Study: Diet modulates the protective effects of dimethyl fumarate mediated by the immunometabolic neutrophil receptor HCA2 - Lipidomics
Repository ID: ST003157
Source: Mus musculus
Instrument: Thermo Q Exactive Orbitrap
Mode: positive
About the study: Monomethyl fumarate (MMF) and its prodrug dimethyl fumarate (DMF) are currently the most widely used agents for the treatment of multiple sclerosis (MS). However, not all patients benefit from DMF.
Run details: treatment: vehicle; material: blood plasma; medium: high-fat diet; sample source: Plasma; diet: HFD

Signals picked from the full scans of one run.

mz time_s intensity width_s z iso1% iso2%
781.827 190 2.4e6 23 3 96 -
834.853 190 2.4e6 23 - - -
826.857 190 2.4e6 34 - - -
812.180 190 2.2e6 28 - - -
1027.159 190 2.0e6 11 2 66 -
1015.154 190 1.5e6 20 - - -
803.517 190 9.2e5 23 - - -
1534.993 193 8.3e6 17 1 75 32
454.290 193 6.7e6 17 - - -
797.171 193 3.0e6 28 - - -
1055.635 193 2.5e6 23 - - -
1023.718 193 2.0e6 17 - - -
752.477 193 1.6e6 17 3 97 -
767.152 193 1.5e6 29 - - -
1164.224 193 1.2e6 21 - - -
511.386 196 5.4e6 12 - - -
551.378 199 7.6e6 20 1 21 -
1081.651 199 3.4e6 8 - - -
762.493 199 1.7e6 17 - - -
1052.669 199 1.6e6 8 2 174 -
777.836 199 1.3e6 14 - - -
879.571 199 1.3e6 19 2 87 -
424.360 199 1.2e6 8 - - -
1063.666 199 1.1e6 14 - - -
487.350 202 5.8e6 11 1 23 -
560.308 202 4.7e6 14 1 42 -
733.142 202 3.0e6 14 3 73 -
980.631 202 3.0e6 22 2 113 -
1133.665 202 2.9e6 11 - - -
1002.647 202 2.6e6 26 1 62 -
747.817 202 2.5e6 28 3 77 -
1031.697 202 2.1e6 14 - - -
1047.171 202 2.0e6 8 - - -
1069.190 202 1.4e6 11 - - -
492.305 202 1.3e6 17 - - -
636.753 202 1.2e6 11 - - -
924.098 202 1.0e6 17 - - -
592.726 202 7.6e5 14 - - -
674.440 204 6.9e6 16 3 110 -
480.306 204 6.8e6 14 1 29 -
703.791 204 4.7e6 23 3 101 -
689.116 204 4.5e6 19 3 124 -
718.466 204 3.3e6 16 3 130 -
1053.677 204 2.3e6 19 - - -
1024.655 204 2.1e6 17 2 118 -
562.345 204 2.0e6 11 - - -
871.024 204 1.2e6 16 - - -
542.319 204 1.1e6 33 - - -
612.321 204 1.0e6 11 - - -
892.537 204 8.6e5 14 2 85 -
538.311 204 8.2e5 11 - - -
621.742 204 7.2e5 11 - - -
862.009 204 6.7e5 14 - - -
951.107 204 4.2e5 11 - - -
1282.751 204 3.8e5 22 - - -
659.765 207 6.9e6 13 3 126 -
958.618 207 4.5e6 19 2 105 -
848.510 207 1.7e6 13 2 95 -
804.483 207 1.6e6 13 2 81 -
826.496 207 1.3e6 13 2 113 -
839.997 207 1.3e6 13 - - -
857.558 207 1.2e6 16 2 125 -
901.585 207 1.0e6 11 1 59 -
928.593 207 6.7e5 11 2 66 -
607.066 207 6.7e5 14 - - -
1046.664 207 5.9e5 13 - - -
914.592 210 8.9e6 16 2 111 -
480.342 210 8.2e6 11 1 29 -
570.350 210 8.0e6 13 1 31 -
630.415 210 7.7e6 16 3 100 -
645.090 210 7.2e6 16 3 114 -
615.739 210 6.5e6 19 3 100 -
936.605 210 6.2e6 19 2 103 -
374.300 210 1.7e6 11 1 29 -
352.319 210 1.5e6 11 - - -
835.546 210 1.4e6 13 2 104 -
795.970 210 1.3e6 13 2 68 -
773.957 210 1.1e6 16 2 69 -
782.471 210 1.1e6 14 2 83 -
511.277 210 1.0e6 11 - - -
813.532 210 9.2e5 14 2 102 -
817.984 210 9.1e5 16 2 130 -
791.519 210 8.5e5 11 2 81 -
906.079 210 7.8e5 14 2 122 -
884.066 210 7.4e5 20 1 88 -
592.392 210 6.0e5 11 - - -
760.457 210 5.4e5 14 2 120 -
751.944 210 5.3e5 17 - - -
769.506 210 5.1e5 17 2 85 -
601.064 212 4.5e6 17 3 106 -
586.389 212 3.0e6 17 3 73 -
598.384 212 2.2e6 15 - - -
840.040 212 1.5e6 17 1 53 -
862.052 212 1.1e6 20 2 110 -
1163.534 212 8.9e5 12 1 79 -
679.414 212 8.8e5 11 - - -
896.431 212 3.5e5 12 - - -
610.063 212 3.1e5 15 - - -
895.429 212 3.0e5 12 - - -
445.266 215 1.4e6 12 - - -
